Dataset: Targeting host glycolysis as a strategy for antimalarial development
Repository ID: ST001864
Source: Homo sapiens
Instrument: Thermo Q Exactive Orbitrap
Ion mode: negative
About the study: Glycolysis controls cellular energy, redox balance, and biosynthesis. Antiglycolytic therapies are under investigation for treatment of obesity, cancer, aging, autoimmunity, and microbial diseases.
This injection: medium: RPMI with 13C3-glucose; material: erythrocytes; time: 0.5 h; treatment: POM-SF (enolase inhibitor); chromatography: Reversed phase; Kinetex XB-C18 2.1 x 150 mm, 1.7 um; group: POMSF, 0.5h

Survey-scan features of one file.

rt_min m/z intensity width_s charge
2.05 242.220 7.2e3 8 -
2.06 118.049 7.7e3 8 -
2.08 205.072 7.4e3 9 -
2.09 143.081 8.8e3 15 -
2.09 89.924 8.3e3 10 -
2.09 193.061 7.4e3 9 -
2.09 260.104 7.2e3 10 -
2.10 172.097 8.0e3 13 -
2.13 119.008 8.6e3 27 -
2.13 157.011 8.6e3 9 -
2.13 143.008 8.4e3 21 -
2.13 185.081 8.3e3 22 -
2.13 238.119 6.6e3 15 -
2.14 167.056 7.8e3 13 -
2.15 106.917 9.3e3 11 -
2.15 173.081 8.9e3 45 -
2.15 149.023 8.2e3 11 -
2.15 121.050 8.1e3 8 -
2.19 118.049 7.4e3 9 -
2.21 83.049 6.4e3 5 -
2.25 159.047 9.2e3 7 -
2.25 185.056 9.0e3 27 -
2.25 223.028 8.5e3 6 -
2.25 160.014 8.5e3 5 -
2.25 140.082 6.9e3 9 -
2.26 270.942 8.9e3 12 -
2.26 198.051 8.5e3 11 -
2.26 148.039 8.4e3 6 -
2.26 168.077 8.3e3 11 -
2.26 207.967 8.3e3 28 -
2.26 124.002 8.0e3 8 -
2.26 115.002 7.6e3 21 -
2.26 116.931 7.4e3 12 -
2.26 184.035 7.1e3 6 -
2.26 123.030 6.6e3 5 -
2.27 139.022 7.5e3 9 -
2.27 173.103 7.0e3 6 -
2.29 237.116 8.8e3 47 -
2.29 91.930 8.3e3 12 -
2.29 151.014 7.4e3 9 -
2.30 118.931 7.0e3 6 -
2.31 193.061 9.1e3 5 -
2.31 116.919 8.0e3 9 -
2.31 264.160 7.5e3 12 -
2.31 74.031 7.4e3 10 -
2.31 207.105 7.2e3 5 -
2.32 115.021 8.3e3 25 -
2.32 106.917 8.3e3 8 -
2.32 101.006 8.3e3 10 -
2.32 73.039 6.9e3 9 -
2.38 69.010 7.0e3 8 -
2.38 80.000 6.9e3 6 -
2.39 183.040 7.7e3 7 -
2.40 142.086 8.3e3 18 -
2.40 125.927 7.8e3 16 -
2.40 77.012 7.3e3 5 -
2.40 121.050 6.9e3 14 -
2.40 283.028 6.7e3 5 -
2.42 177.058 6.6e3 8 -
2.43 94.039 8.1e3 12 -
2.43 75.026 7.8e3 31 -
2.44 123.038 6.7e3 9 -
2.44 148.024 6.6e3 13 -
2.46 157.011 6.9e3 14 -
2.47 169.122 8.7e3 35 -
2.47 143.020 8.3e3 16 -
2.47 131.008 7.8e3 14 -
2.47 232.869 6.7e3 16 -
2.48 205.072 6.7e3 12 -
2.49 353.049 8.2e3 9 -
2.49 116.931 7.7e3 9 -
2.49 165.054 7.4e3 20 -
2.49 192.077 7.4e3 13 -
2.49 101.006 7.4e3 10 -
2.49 116.919 7.3e3 9 -
2.51 168.029 7.8e3 18 -
2.51 186.051 7.3e3 5 -
2.51 175.995 6.9e3 7 -
2.51 118.049 6.6e3 6 -
2.51 140.082 6.6e3 6 -
2.52 141.054 8.0e3 34 -
2.53 163.039 7.2e3 8 -
2.53 118.931 7.0e3 6 -
2.53 144.102 7.0e3 16 -
2.55 213.149 8.6e3 23 -
2.55 238.119 8.0e3 4 -
2.55 90.922 7.3e3 5 -
2.55 211.133 7.3e3 10 -
2.56 165.029 7.1e3 5 -
2.57 106.917 8.5e3 6 -
2.57 184.035 8.4e3 11 -
2.57 178.043 8.0e3 13 -
2.57 171.065 7.8e3 13 -
2.57 91.930 7.4e3 7 -
2.59 73.039 8.5e3 15 -
2.59 161.011 8.1e3 20 -
2.59 197.056 7.1e3 5 -
2.59 113.053 6.4e3 7 -
2.60 207.967 7.2e3 5 -
2.61 124.003 8.2e3 13 -
2.63 159.047 7.6e3 6 -
2.64 143.990 7.8e3 9 -
2.64 118.049 7.7e3 12 -
2.65 102.063 8.3e3 5 -
2.65 125.023 8.3e3 18 -
2.65 219.007 7.3e3 7 -
2.66 169.122 8.8e3 6 -
2.66 108.055 7.2e3 5 -
2.66 163.050 6.8e3 6 -
2.66 183.138 6.6e3 6 -
2.66 141.010 6.5e3 11 -
2.68 88.010 7.3e3 9 -
2.69 209.067 8.1e3 18 -
2.69 205.072 6.9e3 5 -
2.72 118.931 7.9e3 16 -
2.72 118.968 6.5e3 6 -
2.74 370.923 8.2e3 16 -
2.74 160.060 7.6e3 6 -
2.74 328.058 7.4e3 14 -
2.76 157.011 9.2e3 12 -
2.76 187.133 8.5e3 6 -
2.76 142.086 8.5e3 15 -
2.76 101.006 7.7e3 6 -
2.76 173.046 7.6e3 7 -
2.76 183.004 7.6e3 9 -
2.77 125.927 7.4e3 8 -
2.77 83.049 6.9e3 13 -
2.77 393.962 6.8e3 8 -
2.78 169.122 8.6e3 10 -
2.78 172.097 7.7e3 14 -
2.80 211.133 7.9e3 11 -
2.80 208.072 7.6e3 8 -
2.81 151.014 8.1e3 11 -
2.81 138.038 7.2e3 9 -
2.84 74.989 6.6e3 7 -
2.85 210.921 7.2e3 5 -
2.85 101.006 6.5e3 6 -
2.86 89.924 8.0e3 8 -
2.87 108.055 8.0e3 7 -
2.87 207.105 7.9e3 12 -
2.87 69.009 7.7e3 9 -
2.87 154.995 7.1e3 6 -
2.87 197.056 6.6e3 7 -
2.91 171.047 6.8e3 5 -
